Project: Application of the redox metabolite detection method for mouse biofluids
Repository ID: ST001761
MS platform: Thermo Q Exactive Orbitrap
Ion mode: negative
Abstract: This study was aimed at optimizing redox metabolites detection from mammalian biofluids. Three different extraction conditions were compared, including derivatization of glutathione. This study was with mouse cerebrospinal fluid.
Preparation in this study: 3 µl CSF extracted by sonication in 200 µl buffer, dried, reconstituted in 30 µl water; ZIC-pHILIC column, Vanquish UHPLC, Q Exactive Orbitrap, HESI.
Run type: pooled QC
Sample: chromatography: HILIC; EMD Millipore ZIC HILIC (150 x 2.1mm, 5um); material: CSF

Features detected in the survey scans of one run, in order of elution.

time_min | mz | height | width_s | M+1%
19.06 | 434.843 | 5.9e4 | 14 | -
19.06 | 122.968 | 4.1e5 | 12 | -
19.06 | 394.851 | 8.2e4 | 11 | -
19.06 | 416.842 | 5.1e4 | 8 | -
19.06 | 310.878 | 4.6e4 | 33 | -
19.06 | 84.009 | 4.4e4 | 51 | -
19.06 | 300.917 | 4.0e4 | 12 | -
19.06 | 406.881 | 3.5e4 | 8 | -
19.06 | 418.867 | 3.3e4 | 8 | -
19.06 | 522.806 | 3.0e4 | 9 | -
19.06 | 286.922 | 2.9e4 | 12 | -
19.06 | 302.896 | 2.9e4 | 4 | -
19.06 | 488.829 | 2.7e4 | 10 | -
19.06 | 482.825 | 2.5e4 | 15 | -
19.06 | 422.858 | 2.3e4 | 12 | -
19.08 | 306.922 | 7.2e4 | 74 | -
19.08 | 500.815 | 4.0e4 | 12 | -
19.08 | 355.879 | 3.4e4 | 15 | -
19.08 | 352.895 | 3.0e4 | 18 | -
19.09 | 417.856 | 6.7e4 | 14 | -
19.09 | 408.857 | 3.4e4 | 15 | -
19.09 | 391.867 | 2.4e4 | 9 | -
19.09 | 461.842 | 2.4e4 | 4 | -
19.09 | 358.881 | 2.3e4 | 8 | -
19.11 | 332.063 | 1.1e5 | 5 | -
19.11 | 330.047 | 2.3e4 | 3 | -
19.11 | 291.895 | 1.0e5 | 16 | -
19.11 | 344.878 | 1.0e5 | 12 | -
19.11 | 257.981 | 7.5e4 | 5 | -
19.11 | 372.894 | 6.1e4 | 72 | -
19.11 | 356.885 | 4.3e4 | 12 | -
19.11 | 336.889 | 4.0e4 | 9 | 31
19.11 | 350.892 | 3.9e4 | 5 | -
19.11 | 265.148 | 3.3e4 | 7 | -
19.11 | 338.885 | 3.1e4 | 8 | -
19.11 | 568.814 | 2.8e4 | 5 | -
19.11 | 370.889 | 2.8e4 | 8 | -
19.11 | 518.850 | 2.4e4 | 15 | -
19.11 | 441.847 | 2.3e4 | 9 | -
19.11 | 424.853 | 2.3e4 | 6 | -
19.11 | 368.872 | 2.3e4 | 9 | -
19.13 | 311.891 | 7.8e4 | 11 | -
19.14 | 416.947 | 5.8e4 | 3 | -
19.14 | 397.964 | 2.6e4 | 6 | -
19.14 | 606.780 | 2.4e4 | 13 | -
19.14 | 524.830 | 2.3e4 | 11 | -
19.16 | 478.858 | 5.0e4 | 20 | -
19.16 | 403.875 | 3.2e4 | 13 | -
19.16 | 662.772 | 2.9e4 | 24 | -
19.16 | 397.860 | 8.0e4 | 15 | -
19.16 | 556.807 | 6.4e4 | 7 | -
19.16 | 503.823 | 4.2e4 | 12 | -
19.16 | 384.876 | 3.7e4 | 15 | -
19.16 | 640.783 | 2.6e4 | 12 | -
19.18 | 364.874 | 8.7e4 | 12 | -
19.18 | 576.803 | 4.9e4 | 11 | -
19.18 | 412.886 | 4.2e4 | 17 | -
19.18 | 303.903 | 3.3e4 | 8 | -
19.18 | 495.835 | 2.6e4 | 16 | -
19.19 | 450.842 | 7.6e4 | 10 | -
19.19 | 333.899 | 4.3e4 | 9 | -
19.19 | 609.790 | 4.1e4 | 12 | -
19.19 | 715.757 | 3.6e4 | 15 | -
19.19 | 173.082 | 3.5e4 | 32 | -
19.19 | 123.056 | 3.1e4 | 65 | -
19.19 | 654.786 | 3.0e4 | 8 | -
19.19 | 470.838 | 2.9e4 | 10 | -
19.19 | 419.867 | 2.9e4 | 13 | -
19.19 | 105.056 | 2.8e4 | 38 | -
19.19 | 409.867 | 2.7e4 | 16 | -
19.19 | 123.009 | 2.4e4 | 54 | -
19.21 | 629.787 | 4.0e4 | 12 | -
19.21 | 462.849 | 2.3e4 | 12 | -
19.21 | 115.076 | 4.0e5 | 27 | -
19.21 | 439.863 | 7.1e4 | 11 | -
19.21 | 386.881 | 5.9e4 | 11 | -
19.21 | 523.820 | 5.3e4 | 16 | -
19.21 | 788.739 | 4.4e4 | 17 | -
19.21 | 93.019 | 3.7e4 | 39 | -
19.21 | 134.047 | 3.2e4 | 17 | -
19.21 | 438.866 | 3.1e4 | 42 | -
19.21 | 768.739 | 3.1e4 | 14 | -
19.21 | 822.723 | 2.9e4 | 6 | -
19.21 | 578.814 | 2.8e4 | 11 | -
19.21 | 800.731 | 2.6e4 | 6 | -
19.21 | 674.781 | 2.6e4 | 8 | -
19.21 | 346.914 | 2.5e4 | 14 | -
19.21 | 492.845 | 2.4e4 | 11 | -
19.23 | 598.810 | 2.4e4 | 17 | -
19.24 | 105.019 | 1.4e5 | 143 | -
19.24 | 682.771 | 4.0e4 | 13 | -
19.24 | 183.103 | 2.7e4 | 11 | -
19.26 | 841.720 | 4.0e4 | 12 | -
19.26 | 684.781 | 3.8e4 | 9 | -
19.26 | 735.753 | 3.4e4 | 11 | -
19.26 | 683.776 | 3.0e4 | 8 | -
19.26 | 154.087 | 2.7e4 | 20 | -
19.29 | 894.704 | 4.4e4 | 14 | -
19.29 | 228.205 | 3.0e4 | 8 | -
19.29 | 456.857 | 2.7e4 | 6 | -
